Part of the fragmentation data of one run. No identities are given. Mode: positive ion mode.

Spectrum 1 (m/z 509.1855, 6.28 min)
70-100% at m/z 507.3245.
10-30% at m/z 146.0340 301.1727 421.2122 465.2915 507.2775.
0-10% at m/z 127.0369 175.1508 435.2039 461.2523.

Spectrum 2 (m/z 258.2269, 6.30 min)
70-100% at m/z 165.1665.
30-70% at m/z 97.9675 114.0442 137.0557 155.1455 177.1180 193.1142 231.1147 232.1322 240.1923.

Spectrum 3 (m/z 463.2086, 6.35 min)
70-100% at m/z 355.2228.
30-70% at m/z 161.0926 227.9132 275.1335 380.1145 401.2324 401.7029 406.2340 414.7280 447.2725.

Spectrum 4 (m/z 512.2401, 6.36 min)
70-100% at m/z 273.2228 347.2390 405.2436 465.2980 469.2495 469.2888 510.2947.
30-70% at m/z 224.0635 509.3318 510.3324.

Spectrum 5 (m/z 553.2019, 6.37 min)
70-100% at m/z 551.3540.
10-30% at m/z 509.2886 509.3233 510.2950.
0-10% at m/z 149.1375 398.1612 444.1902 510.7917 511.2843 551.5623.

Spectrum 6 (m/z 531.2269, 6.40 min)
70-100% at m/z 513.3196.
30-70% at m/z 147.0064 273.2191 449.2693 469.2920 495.3065.
10-30% at m/z 149.0216 470.2910 514.3227 515.3298.

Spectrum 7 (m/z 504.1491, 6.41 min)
70-100% at m/z 376.3841 461.2572 473.2910.
30-70% at m/z 167.0385 182.1019 237.0448 269.2280 413.1493 472.2782 501.3383.

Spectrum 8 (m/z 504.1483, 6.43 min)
70-100% at m/z 123.1171 133.0967 166.1371 177.1657 233.0443 256.0912 257.2516 303.1577 463.2881 480.7176.

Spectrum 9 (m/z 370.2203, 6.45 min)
70-100% at m/z 227.1264.
10-30% at m/z 121.0646 165.0902 228.1288.
0-10% at m/z 95.0861 166.0757 183.0997 268.0347 352.1847 353.2641.

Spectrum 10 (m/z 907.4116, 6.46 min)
70-100% at m/z 375.2477.
10-30% at m/z 376.2538 377.2540 555.3248.
0-10% at m/z 273.2298 276.2374 509.2893 903.5079 903.5493 905.4863.

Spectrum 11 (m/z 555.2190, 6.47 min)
70-100% at m/z 553.3135.
30-70% at m/z 465.2929 509.2873.
10-30% at m/z 278.1095 466.2958 510.2892 511.2998 512.2216 530.2374 552.3577.

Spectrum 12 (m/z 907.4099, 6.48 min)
70-100% at m/z 375.2486.
30-70% at m/z 376.2530.
10-30% at m/z 555.3350.
0-10% at m/z 149.1331 231.2060 377.2568 556.3314 635.2331 640.4090 904.5113.

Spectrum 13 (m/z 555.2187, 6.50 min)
70-100% at m/z 509.2823 510.2921 552.3615 553.3095.
30-70% at m/z 235.0554 465.2907 495.7456 523.7218 530.2500 534.2522.

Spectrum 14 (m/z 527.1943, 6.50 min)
70-100% at m/z 273.2196 525.2899.
30-70% at m/z 147.0433 199.1474 227.1993 253.1008 319.1764 417.2531 463.3018 525.3852.

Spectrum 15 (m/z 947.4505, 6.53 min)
70-100% at m/z 639.4001.
30-70% at m/z 331.2227 640.4037.
10-30% at m/z 257.2295 332.2285 333.2337 641.4136.
0-10% at m/z 487.2977 640.3209 905.5600.

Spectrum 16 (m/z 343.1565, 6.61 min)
70-100% at m/z 341.1973.
30-70% at m/z 189.1474 226.0396 240.2292 271.1708 281.1398 283.2063 288.3114 299.0488 299.2002.

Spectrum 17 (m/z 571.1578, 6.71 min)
70-100% at m/z 569.3170.
30-70% at m/z 224.0754 289.2683 301.9289 417.1588 504.3097 508.3394 527.2906 528.3077 561.5658.

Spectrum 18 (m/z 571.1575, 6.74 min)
70-100% at m/z 569.3090.
30-70% at m/z 250.9997 525.2294 527.2829.
10-30% at m/z 231.0390 311.1223 327.2245 371.2252 387.1571 528.2891.

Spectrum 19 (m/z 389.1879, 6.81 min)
70-100% at m/z 149.0226.
30-70% at m/z 112.9547 163.1220 329.1532 355.1819 370.1347 371.2224 387.1971 387.2523.
10-30% at m/z 167.0255.

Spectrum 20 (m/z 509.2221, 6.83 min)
70-100% at m/z 507.3231.
30-70% at m/z 434.2652 449.3073 506.3154.
10-30% at m/z 310.2311 466.3049 467.2758 469.2953 476.2079 507.2269.

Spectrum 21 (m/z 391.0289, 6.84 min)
70-100% at m/z 389.2645.
10-30% at m/z 167.0306.
0-10% at m/z 95.0956 149.0208 151.1538 174.8925 232.1470 327.1197 362.1489 378.1731.

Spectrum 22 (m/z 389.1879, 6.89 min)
70-100% at m/z 309.2019.
10-30% at m/z 133.0786 149.0212 184.8893 249.1217 300.9347 301.9124 310.2055 373.0377 387.2910.

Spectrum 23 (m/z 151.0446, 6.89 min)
70-100% at m/z 135.1019.
30-70% at m/z 136.1093.
10-30% at m/z 111.0931 119.0710 120.0778 131.9996 134.0937 134.1204 149.0264 149.1136.

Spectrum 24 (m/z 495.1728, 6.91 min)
70-100% at m/z 464.2334 493.2883.
30-70% at m/z 151.0757 220.0667 226.9455 288.9297 452.2751 455.2701 474.2523 492.3307.

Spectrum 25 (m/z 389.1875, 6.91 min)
70-100% at m/z 309.2029.
10-30% at m/z 149.0187 310.2072.
0-10% at m/z 150.0283 195.0714 225.0536 273.2201 311.2018 377.2378 386.3002.

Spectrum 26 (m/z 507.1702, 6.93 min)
70-100% at m/z 467.2765.
10-30% at m/z 463.2776 468.2774 486.3172 505.3184.
0-10% at m/z 148.0487 188.0109 465.7888 487.3186 496.7826.

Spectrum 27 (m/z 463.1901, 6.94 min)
70-100% at m/z 442.2640 461.3261.
30-70% at m/z 95.0841 151.0685 165.0874 175.1403 203.1756 250.9306 302.1437 415.1947.

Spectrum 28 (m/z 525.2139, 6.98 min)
70-100% at m/z 257.2198 276.1810 454.6944 463.2738 481.3222 481.3899 506.2961 522.3431 523.3077.
30-70% at m/z 245.1924.

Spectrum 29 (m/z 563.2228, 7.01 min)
70-100% at m/z 245.0839 517.2886 525.3159 526.3251 561.4016.
30-70% at m/z 235.1040 389.1689 519.2946 545.2313 561.3626.

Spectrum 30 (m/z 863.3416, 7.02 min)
70-100% at m/z 257.2259 587.2662.
30-70% at m/z 187.1472 275.2398 321.0563 563.3018 589.2769 649.3202 860.5320 861.5411.

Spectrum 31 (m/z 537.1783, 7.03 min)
70-100% at m/z 263.0534 449.2659.
30-70% at m/z 145.0999 273.2209 303.0797 315.0814 486.6999 493.2404 493.2855 494.3201.

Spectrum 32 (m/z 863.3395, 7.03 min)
70-100% at m/z 257.2293 588.2614 589.2761 859.5402 861.5083.
30-70% at m/z 268.9637 273.2175 569.2495 587.2600 847.5074.

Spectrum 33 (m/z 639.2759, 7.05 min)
70-100% at m/z 563.3360 564.3327 636.3486.
30-70% at m/z 195.1380 343.1946 517.3185 533.2676 547.3371 566.6844 636.2103.

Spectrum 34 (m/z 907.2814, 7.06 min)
70-100% at m/z 903.4982 904.5198.
30-70% at m/z 226.9531 291.1974 434.8465 465.3095 904.5042 905.5027.
10-30% at m/z 157.0972 467.2685.

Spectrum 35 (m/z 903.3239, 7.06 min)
70-100% at m/z 255.2178 885.4910 901.4537 901.5186.
30-70% at m/z 273.2170 287.0696 483.1464 594.2286 861.4607 887.4927.

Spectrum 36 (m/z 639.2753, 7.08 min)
70-100% at m/z 563.3396 637.3947.
30-70% at m/z 202.0952 208.0992 240.1431 540.1132 551.7780 609.9009 622.3719 629.7953.

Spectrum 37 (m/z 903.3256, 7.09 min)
70-100% at m/z 886.4818 901.4820.
30-70% at m/z 192.1477 226.9592 257.2326 669.3317 867.4644 882.4798 883.4876 885.4691.

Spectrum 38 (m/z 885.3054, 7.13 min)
70-100% at m/z 273.2195 867.4636.
30-70% at m/z 187.1448 593.2341 868.4709.
10-30% at m/z 241.1951 255.2077 257.2281 274.2233 576.2243.

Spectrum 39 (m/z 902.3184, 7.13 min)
70-100% at m/z 255.2036 274.2223 441.2964 575.2188 868.4578 885.4786 886.4834 899.5179.
30-70% at m/z 201.1630 898.5149.

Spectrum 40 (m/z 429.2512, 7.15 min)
70-100% at m/z 151.0737.
30-70% at m/z 203.1068 409.3087.
10-30% at m/z 123.0778 152.0769 226.9483 245.1465 273.1875 277.2467 427.2618.

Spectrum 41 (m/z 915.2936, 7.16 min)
70-100% at m/z 467.2742.
30-70% at m/z 468.2765.
10-30% at m/z 215.1794 273.2263 912.5722.
0-10% at m/z 274.2269 369.0295 447.2601 594.3016 913.4564.

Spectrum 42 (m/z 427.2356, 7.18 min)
70-100% at m/z 151.0739.
10-30% at m/z 123.1151 152.0772 161.1316 175.1465 179.1063 257.2259 259.2352 409.3084 410.3107.

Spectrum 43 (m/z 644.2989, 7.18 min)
70-100% at m/z 419.2861 431.3239.
30-70% at m/z 346.2348 432.3191.
10-30% at m/z 314.2050 347.2339 475.3138 475.3674 531.3405 607.1187.

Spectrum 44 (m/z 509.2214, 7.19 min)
70-100% at m/z 467.2761.
30-70% at m/z 468.2795.
0-10% at m/z 226.9519 362.1846 364.2035 449.3026 450.2959 469.2802 491.2725 507.3073.

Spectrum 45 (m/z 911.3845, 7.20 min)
70-100% at m/z 467.2748.
10-30% at m/z 468.2783 907.4572.
0-10% at m/z 203.1432 273.2206 465.2990 466.2933 469.2840 908.4652 909.4738.

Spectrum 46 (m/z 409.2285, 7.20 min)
70-100% at m/z 151.0737.
10-30% at m/z 135.1130 147.1132 152.0756 189.1593 191.1037 203.1037 203.1773 257.2260 299.1972.

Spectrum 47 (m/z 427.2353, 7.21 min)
70-100% at m/z 151.0736.
30-70% at m/z 409.3080.
10-30% at m/z 152.0769 153.0797 161.1320 177.0894 217.1933 231.2103 257.2239 410.3062.

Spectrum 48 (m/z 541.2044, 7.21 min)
70-100% at m/z 467.2686.
30-70% at m/z 497.3206.
10-30% at m/z 145.1025 175.0744 187.1552 281.0468 405.8897 422.2467 451.2390 483.2649.

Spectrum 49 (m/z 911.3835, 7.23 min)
70-100% at m/z 467.2747.
30-70% at m/z 468.2752 908.4655.
10-30% at m/z 273.2190 301.1551 469.2847 597.2153 907.4565 909.4882 909.5517.

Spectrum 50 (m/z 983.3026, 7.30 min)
70-100% at m/z 980.5187 981.5106.
30-70% at m/z 314.2437 381.0663 382.1041 631.2499 865.5090 916.0029 980.5896 981.5852.

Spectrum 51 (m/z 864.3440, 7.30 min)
70-100% at m/z 862.5652.
30-70% at m/z 189.1642 249.0400 273.2182 298.6882 570.2551 587.2596 589.2655 590.2828 861.4977.

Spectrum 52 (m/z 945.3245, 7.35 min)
70-100% at m/z 864.4986 899.4615.
30-70% at m/z 273.2213 865.5190 903.4998 927.5020 928.4960 941.4563 942.5168 943.4698.

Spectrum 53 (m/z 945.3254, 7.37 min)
70-100% at m/z 899.4828 927.5041 943.4990.
30-70% at m/z 256.2149 426.2595 450.2677 653.2639 886.4792 925.5048 925.5470.

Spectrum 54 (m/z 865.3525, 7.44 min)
70-100% at m/z 425.2684 863.5085.
30-70% at m/z 441.2581.
10-30% at m/z 273.2198 407.2563 426.2736 441.2932 577.2363 587.2581 588.2687.

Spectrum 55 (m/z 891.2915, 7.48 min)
70-100% at m/z 462.2323 888.5073.
30-70% at m/z 257.2267 275.2270 313.2187 381.2419 461.2224 578.2448 869.4855 887.5255.

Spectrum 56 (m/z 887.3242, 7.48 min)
70-100% at m/z 461.2311.
30-70% at m/z 273.2213 462.2304 883.5143 885.4883 885.5486.
10-30% at m/z 425.2636 577.2376 845.4792 871.4946.

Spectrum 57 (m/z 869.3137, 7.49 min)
70-100% at m/z 865.5211 866.5269.
30-70% at m/z 273.2192 425.2696 577.2454 591.2600 849.4874 850.5010.
10-30% at m/z 578.2439 867.5142.

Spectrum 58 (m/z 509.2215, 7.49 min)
70-100% at m/z 467.2836 507.3076.
30-70% at m/z 156.0717 190.1631 444.2084 468.7400 474.7778 477.2436 478.2048 487.2587.

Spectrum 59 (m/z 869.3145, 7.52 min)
70-100% at m/z 577.2358.
30-70% at m/z 275.2357 578.2382 579.2432 591.2578 849.4834 850.4873 865.5193 866.5163 867.5065.

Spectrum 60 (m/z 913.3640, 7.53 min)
70-100% at m/z 425.2665.
30-70% at m/z 273.2196 426.2689.
10-30% at m/z 153.0551 407.2570 427.2707 489.2725 509.3532 910.5540 911.5245.

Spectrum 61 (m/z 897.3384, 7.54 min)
70-100% at m/z 605.2670 623.2798.
30-70% at m/z 273.2208 331.0419 559.2784 577.2758 587.2610 624.2793 895.4907.
10-30% at m/z 579.2912.

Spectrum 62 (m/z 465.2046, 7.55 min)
70-100% at m/z 135.1198 181.1286 228.1116 463.2772.
30-70% at m/z 173.0974 175.0717 199.0882 355.6732 433.2588 441.2181.

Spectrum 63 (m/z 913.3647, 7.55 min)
70-100% at m/z 425.2654.
30-70% at m/z 273.2187 426.2712.
10-30% at m/z 153.0522 253.2049 255.2126 257.2196 274.2215 909.5406 911.5211.

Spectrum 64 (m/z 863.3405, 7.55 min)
70-100% at m/z 861.4922.
10-30% at m/z 273.2251 587.2558 588.2632 592.3132 849.5063 859.4775 859.5397 860.5287.
0-10% at m/z 593.2564.

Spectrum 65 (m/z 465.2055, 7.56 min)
70-100% at m/z 463.2941.
30-70% at m/z 201.1628 258.1365 273.1899 275.8868 427.0233 440.2408 446.2775 462.7703 463.3526.

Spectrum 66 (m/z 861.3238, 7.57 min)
70-100% at m/z 587.2620.
30-70% at m/z 273.2211 569.2512 859.5378.
10-30% at m/z 295.0215 313.0334 570.2491 588.2592 589.2611 843.4709.

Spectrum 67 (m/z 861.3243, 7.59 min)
70-100% at m/z 587.2625.
30-70% at m/z 569.2493 588.2620.
10-30% at m/z 295.0222 301.0333 313.0354 570.2590 589.2764 591.2526 859.5552.

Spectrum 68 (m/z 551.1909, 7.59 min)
70-100% at m/z 277.0670.
30-70% at m/z 147.1059 249.0393 255.1756 278.0695 315.0752 399.1687 425.1758 427.1969 473.7854.

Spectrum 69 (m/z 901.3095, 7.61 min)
70-100% at m/z 439.2805 861.4903 881.4736 883.4793.
30-70% at m/z 440.2829 862.4873 880.4700 883.5229 897.5103 899.5248.

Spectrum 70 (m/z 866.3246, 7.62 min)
70-100% at m/z 862.4963 863.4995.
30-70% at m/z 301.0333 864.5009.
10-30% at m/z 255.2088 273.2195 573.2473 574.2490 588.2670.
0-10% at m/z 570.2579.

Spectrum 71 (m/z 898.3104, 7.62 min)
70-100% at m/z 861.4883 862.5037 883.4808.
30-70% at m/z 197.1309 273.2162 275.2573 309.1956 439.2804 881.4684 895.4997.

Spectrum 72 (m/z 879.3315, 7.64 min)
70-100% at m/z 273.2197 861.4879 862.4883.
30-70% at m/z 199.1470 274.2237 275.2366 467.2414 587.2659 863.4973 877.4958.

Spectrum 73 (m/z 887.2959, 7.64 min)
70-100% at m/z 613.2403.
30-70% at m/z 614.2422 817.5038 883.4883.
10-30% at m/z 105.0655 215.1794 273.2169 571.2737 573.2401 819.5082.

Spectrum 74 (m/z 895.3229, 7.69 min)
70-100% at m/z 273.2199.
30-70% at m/z 271.2019 587.2623 891.4839 893.5042.
10-30% at m/z 190.1645 255.2134 274.2268 619.2792 879.4922.

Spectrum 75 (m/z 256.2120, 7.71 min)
70-100% at m/z 129.0851 133.0854 133.9453 159.1165 189.1674 195.9140 224.1115 237.1830 239.1510 254.2418.

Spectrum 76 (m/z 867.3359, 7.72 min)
70-100% at m/z 863.4992 864.5092.
30-70% at m/z 865.4973.
10-30% at m/z 273.2207 575.2555 587.2587 849.4796 850.4880 851.4803 863.5950.

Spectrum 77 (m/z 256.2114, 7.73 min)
70-100% at m/z 195.9106.
30-70% at m/z 64.9423 103.0724 121.0967 133.1590 192.8935 199.0998 213.0282 237.0178 248.1021.

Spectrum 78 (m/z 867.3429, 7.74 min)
70-100% at m/z 864.5139.
30-70% at m/z 863.5057 865.5203.
10-30% at m/z 587.2694 589.2728.
0-10% at m/z 271.1995 274.2292 571.2592 573.2864 588.2664.

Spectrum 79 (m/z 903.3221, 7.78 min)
70-100% at m/z 885.4891 886.4999 901.4841.
30-70% at m/z 187.1418 273.2204 845.5250 857.4883 860.4804 887.4914 888.5116.

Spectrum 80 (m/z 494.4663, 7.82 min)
70-100% at m/z 189.0492 469.2425 480.7458.
30-70% at m/z 226.9503 315.1261 316.1300 354.1554 402.2301 452.2287 480.2462.

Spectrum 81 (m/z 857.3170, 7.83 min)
70-100% at m/z 587.2614.
30-70% at m/z 429.2358 434.2858 505.3300 569.2527 854.4920 855.4555.
10-30% at m/z 164.0766 400.7748 588.2642.

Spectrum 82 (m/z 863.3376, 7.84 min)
70-100% at m/z 861.4899.
10-30% at m/z 587.2650.
0-10% at m/z 273.2192 295.0231 550.3120 569.2495 574.3156 588.2571 592.3232 593.3266.

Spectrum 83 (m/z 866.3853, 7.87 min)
70-100% at m/z 592.3223 863.5020.
30-70% at m/z 574.3115 593.3271 862.4949 864.5030.
10-30% at m/z 273.2180 300.0846 550.3160 594.3359.

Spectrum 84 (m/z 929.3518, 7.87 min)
70-100% at m/z 883.4745 884.4738.
30-70% at m/z 273.2183 448.2493 562.2453 655.2820 888.5330 925.5613 927.5228 927.6095.

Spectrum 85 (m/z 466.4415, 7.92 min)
70-100% at m/z 163.1370 175.1425 242.2967 245.0642 379.2612 441.7568 463.2713 463.4452 464.3589.
30-70% at m/z 126.0843.

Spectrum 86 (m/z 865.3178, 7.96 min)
70-100% at m/z 861.4905 862.4947.
30-70% at m/z 590.3074 591.2565 591.3067 863.5019.
10-30% at m/z 273.2193 573.2489 588.2575 592.2596.

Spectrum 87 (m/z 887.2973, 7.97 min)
70-100% at m/z 815.4847 816.4812.
30-70% at m/z 817.5110 843.4753 844.4769 867.5186 884.4866 885.4944.
10-30% at m/z 273.2186 507.2368.

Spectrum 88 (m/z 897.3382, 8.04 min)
70-100% at m/z 883.4724.
30-70% at m/z 273.2162 866.4491 895.5244.
10-30% at m/z 585.2215 623.2915 865.4597 879.4988 884.4764 894.5243.

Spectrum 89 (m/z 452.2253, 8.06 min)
70-100% at m/z 449.2947 450.3034.
30-70% at m/z 153.0534 181.0842 257.2223 394.2722.
10-30% at m/z 398.7256 422.2443 423.7800 438.8849.

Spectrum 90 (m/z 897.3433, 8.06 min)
70-100% at m/z 865.4630.
30-70% at m/z 257.2201 855.4772 866.4690 883.4728 884.4766.
10-30% at m/z 226.9501 273.2191 319.0694 862.4982.

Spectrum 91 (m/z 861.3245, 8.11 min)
70-100% at m/z 587.2630.
30-70% at m/z 569.2512 588.2630.
10-30% at m/z 273.2189 295.0226 296.0378 589.2782 591.2865 592.3193 843.4757.

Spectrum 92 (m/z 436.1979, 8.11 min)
70-100% at m/z 162.0512.
30-70% at m/z 163.0584 433.1483 433.2131 434.1509 434.2755.
10-30% at m/z 111.0782 161.1331 188.0735 190.0872.

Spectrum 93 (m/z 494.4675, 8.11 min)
70-100% at m/z 177.0677 232.1230 265.1721 451.2868 460.2319 463.2349 475.7482 491.2970.
30-70% at m/z 173.0843 275.0610.

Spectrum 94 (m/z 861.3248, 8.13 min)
70-100% at m/z 587.2657.
30-70% at m/z 273.2212 448.2546 569.2491 570.2581 588.2639 843.4764 859.5427.
10-30% at m/z 313.0331 591.2568.

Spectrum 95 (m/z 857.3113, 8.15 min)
70-100% at m/z 587.2648.
30-70% at m/z 158.9634 206.1263 273.2133 569.2503 588.2571 843.4873 853.4817 853.5564 854.5873.

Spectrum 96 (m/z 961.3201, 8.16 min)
70-100% at m/z 597.2757 641.2252 641.2703 959.5254.
30-70% at m/z 255.2101 623.2651 642.2393 917.4843 927.4833 957.5343.

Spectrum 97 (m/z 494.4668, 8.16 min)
70-100% at m/z 451.2810.
10-30% at m/z 177.0506 189.1340 255.2071 288.9184 339.1302 361.7334 439.2648 452.2831 456.2618.

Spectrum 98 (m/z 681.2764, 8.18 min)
70-100% at m/z 621.3923 679.4650.
30-70% at m/z 275.2461 449.2755 513.2552 529.3373 532.8958 622.3986 639.3655 679.3906.

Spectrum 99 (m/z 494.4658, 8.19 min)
70-100% at m/z 451.2802.
30-70% at m/z 177.0531 273.2202 474.2698 485.2614.
10-30% at m/z 245.1252 433.2784 464.2698 477.2558 492.3149.

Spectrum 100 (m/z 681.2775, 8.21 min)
70-100% at m/z 528.3169 603.3776.
30-70% at m/z 405.2490 450.2875 468.2998 497.2356 525.3245 604.3790 621.3835 622.3909.

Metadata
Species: Cyanobacteria
Instrument: maXis
Preparation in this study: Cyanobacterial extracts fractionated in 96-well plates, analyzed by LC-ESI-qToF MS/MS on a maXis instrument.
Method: LC-ESI-qToF MS/MS, maXis
Study: Cyanobacteria
